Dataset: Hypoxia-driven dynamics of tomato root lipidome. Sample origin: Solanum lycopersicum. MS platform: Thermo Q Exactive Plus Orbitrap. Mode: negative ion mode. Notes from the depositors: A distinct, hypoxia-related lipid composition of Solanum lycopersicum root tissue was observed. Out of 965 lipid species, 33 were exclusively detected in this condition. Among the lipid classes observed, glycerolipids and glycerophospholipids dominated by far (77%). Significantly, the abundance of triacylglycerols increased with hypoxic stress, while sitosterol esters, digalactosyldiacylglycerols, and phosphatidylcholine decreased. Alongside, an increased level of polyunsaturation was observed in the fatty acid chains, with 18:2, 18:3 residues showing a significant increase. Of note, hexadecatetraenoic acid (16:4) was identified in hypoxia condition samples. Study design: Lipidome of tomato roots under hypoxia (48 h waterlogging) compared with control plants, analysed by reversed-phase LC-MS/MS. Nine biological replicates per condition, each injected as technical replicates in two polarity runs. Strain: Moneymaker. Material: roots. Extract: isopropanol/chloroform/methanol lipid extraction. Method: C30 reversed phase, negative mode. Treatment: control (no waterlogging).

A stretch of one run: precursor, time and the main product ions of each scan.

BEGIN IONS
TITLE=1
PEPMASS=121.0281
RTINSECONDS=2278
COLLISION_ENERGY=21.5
79.9072 3
94.0283 5
121.0280 100
END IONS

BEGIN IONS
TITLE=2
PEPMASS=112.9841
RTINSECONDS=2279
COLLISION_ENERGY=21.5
59.0486 3
68.9942 100
112.9841 9
END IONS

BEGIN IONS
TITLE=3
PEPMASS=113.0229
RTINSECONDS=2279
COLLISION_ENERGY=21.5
59.0487 2
68.9942 100
END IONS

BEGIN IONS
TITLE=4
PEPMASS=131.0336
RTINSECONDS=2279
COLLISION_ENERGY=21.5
79.9217 25
85.0643 44
87.0433 74
87.1124 26
88.9926 23
99.9240 42
113.9245 100
131.0334 33
END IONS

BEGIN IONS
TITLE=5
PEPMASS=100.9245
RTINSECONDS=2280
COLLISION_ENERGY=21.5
98.8768 3
100.9244 100
END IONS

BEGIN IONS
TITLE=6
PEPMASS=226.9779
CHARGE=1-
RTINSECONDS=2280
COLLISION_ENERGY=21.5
68.9941 8
112.9841 100
END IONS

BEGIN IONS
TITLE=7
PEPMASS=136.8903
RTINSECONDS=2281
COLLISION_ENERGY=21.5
52.9847 3
70.9651 3
70.9707 14
70.9742 6
93.0328 11
93.0443 9
136.8903 100
END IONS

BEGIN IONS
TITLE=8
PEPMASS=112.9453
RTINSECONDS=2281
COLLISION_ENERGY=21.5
68.9942 100
69.9174 2
END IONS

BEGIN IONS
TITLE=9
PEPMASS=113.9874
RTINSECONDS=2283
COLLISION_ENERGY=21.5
57.0331 3
59.0485 3
68.9942 100
69.9975 82
70.9314 5
70.9357 4
97.9300 3
113.9876 15
END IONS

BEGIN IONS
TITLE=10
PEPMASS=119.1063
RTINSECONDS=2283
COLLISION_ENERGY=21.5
61.9866 100
100.9241 91
END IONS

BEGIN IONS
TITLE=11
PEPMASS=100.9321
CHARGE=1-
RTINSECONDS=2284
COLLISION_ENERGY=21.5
62.9290 2
90.9213 2
100.9320 100
END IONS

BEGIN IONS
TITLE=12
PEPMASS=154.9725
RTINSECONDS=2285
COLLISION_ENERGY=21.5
58.9900 10
60.9855 28
68.9942 15
70.9515 7
70.9558 3
111.0435 3
111.0803 3
112.9841 100
154.9725 3
END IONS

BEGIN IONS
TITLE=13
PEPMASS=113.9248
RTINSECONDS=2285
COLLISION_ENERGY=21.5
57.0330 4
59.0486 5
68.9942 100
69.9975 89
78.0439 2
97.9297 5
113.9248 26
END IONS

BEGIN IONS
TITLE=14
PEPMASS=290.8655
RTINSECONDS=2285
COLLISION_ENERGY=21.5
112.9844 2
164.8878 11
258.8756 100
290.8647 4
END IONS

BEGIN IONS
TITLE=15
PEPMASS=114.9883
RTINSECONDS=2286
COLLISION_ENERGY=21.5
68.9942 100
71.0122 9
97.9296 15
99.9242 87
114.9881 16
END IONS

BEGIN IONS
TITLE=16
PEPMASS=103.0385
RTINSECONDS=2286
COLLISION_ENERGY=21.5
57.0330 100
59.0123 9
59.0486 23
103.0386 22
END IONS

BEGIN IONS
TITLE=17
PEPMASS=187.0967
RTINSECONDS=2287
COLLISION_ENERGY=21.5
84.9372 4
100.9318 4
115.9195 4
125.0958 51
142.8966 21
143.8977 24
158.8920 38
159.8928 48
187.0966 100
END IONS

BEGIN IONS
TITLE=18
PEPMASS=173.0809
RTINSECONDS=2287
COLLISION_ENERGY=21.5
59.0122 6
68.0402 5
78.9530 10
111.0800 57
112.9839 14
114.0332 5
129.0918 5
156.8939 10
173.0808 100
END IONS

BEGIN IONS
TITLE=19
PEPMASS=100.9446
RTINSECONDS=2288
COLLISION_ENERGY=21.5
71.0745 7
71.0786 5
100.9445 100
END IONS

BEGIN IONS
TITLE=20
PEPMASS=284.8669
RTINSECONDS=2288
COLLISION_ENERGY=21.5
112.9841 18
158.8888 10
252.8766 100
264.8862 2
284.8667 4
END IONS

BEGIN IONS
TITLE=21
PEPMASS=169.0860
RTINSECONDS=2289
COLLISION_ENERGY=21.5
71.0487 7
81.9776 5
125.0595 8
125.0956 100
145.0788 5
169.0857 40
END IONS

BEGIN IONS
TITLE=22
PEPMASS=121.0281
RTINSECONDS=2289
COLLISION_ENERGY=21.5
62.5439 3
65.6095 4
70.5034 24
80.9288 3
83.5994 3
88.1944 3
102.0604 3
121.0281 100
END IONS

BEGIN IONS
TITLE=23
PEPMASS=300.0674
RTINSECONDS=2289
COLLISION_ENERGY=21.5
68.9942 7
86.9606 6
107.1133 6
112.9841 100
187.9406 23
211.9384 11
231.9307 18
255.9285 25
END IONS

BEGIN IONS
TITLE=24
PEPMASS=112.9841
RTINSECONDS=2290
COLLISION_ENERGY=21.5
59.0487 2
68.9942 100
112.9841 10
END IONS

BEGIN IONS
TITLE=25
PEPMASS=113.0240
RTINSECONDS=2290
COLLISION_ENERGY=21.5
59.0487 2
68.9942 100
END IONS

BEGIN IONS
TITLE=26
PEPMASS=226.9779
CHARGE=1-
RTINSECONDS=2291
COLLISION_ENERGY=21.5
68.9941 8
112.9841 100
END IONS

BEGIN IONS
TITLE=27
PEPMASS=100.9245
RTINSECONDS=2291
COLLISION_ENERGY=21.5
88.1024 3
95.9567 3
100.9244 100
END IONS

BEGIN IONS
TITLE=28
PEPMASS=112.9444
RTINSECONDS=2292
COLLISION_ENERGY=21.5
59.0487 3
68.9942 100
END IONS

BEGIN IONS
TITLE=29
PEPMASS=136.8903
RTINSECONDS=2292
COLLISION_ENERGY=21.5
69.9177 37
87.0966 3
93.0331 13
93.0443 12
136.8904 100
END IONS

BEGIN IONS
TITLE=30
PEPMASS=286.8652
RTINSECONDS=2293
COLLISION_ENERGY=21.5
64.0868 3
64.9655 2
103.0807 3
111.1275 2
112.9840 8
160.8875 10
208.9875 3
254.8750 100
280.7993 2
286.8643 4
END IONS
